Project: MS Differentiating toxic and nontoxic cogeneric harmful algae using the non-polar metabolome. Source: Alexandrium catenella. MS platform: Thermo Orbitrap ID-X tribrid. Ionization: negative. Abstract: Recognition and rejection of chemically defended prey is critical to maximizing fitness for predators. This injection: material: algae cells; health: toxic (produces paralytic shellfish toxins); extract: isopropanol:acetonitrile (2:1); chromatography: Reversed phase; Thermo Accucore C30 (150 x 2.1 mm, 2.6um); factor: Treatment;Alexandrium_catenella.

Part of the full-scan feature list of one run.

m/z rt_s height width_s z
197.808 41 2.1e7 2 -
195.811 41 1.7e7 2 -
199.805 41 9.3e6 2 -
201.802 41 2.2e6 2 -
205.840 41 1.2e6 2 -
207.837 41 1.2e6 2 -
193.816 41 8.7e5 2 -
257.820 41 7.5e5 2 -
255.823 41 7.1e5 2 -
153.869 42 2.0e6 2 -
155.866 42 1.6e6 2 -
160.842 43 6.8e6 3 1
164.836 43 2.2e6 3 1
160.976 43 9.0e5 3 -
283.130 43 6.9e5 12 1
345.130 43 6.1e5 8 1
387.940 44 6.9e5 9 1
388.937 44 8.0e5 8 1
444.898 44 6.1e5 6 -
262.931 45 7.4e6 6 1
376.910 45 2.7e6 6 1
263.931 45 1.9e6 6 1
266.925 45 8.8e5 6 1
472.831 45 7.4e5 5 1
358.850 45 5.9e5 4 -
252.902 45 1.0e7 5 1
244.870 45 5.9e6 4 1
242.873 45 4.7e6 4 1
256.896 45 3.3e6 4 1
253.903 45 2.7e6 4 1
366.881 45 2.0e6 5 1
234.841 45 1.9e6 4 1
245.871 45 1.5e6 4 1
243.874 45 1.4e6 4 1
232.844 45 1.1e6 4 -
216.937 45 1.0e6 6 1
482.860 45 8.9e5 5 1
490.892 45 8.6e5 6 1
370.876 45 8.1e5 5 1
480.863 45 7.5e5 5 -
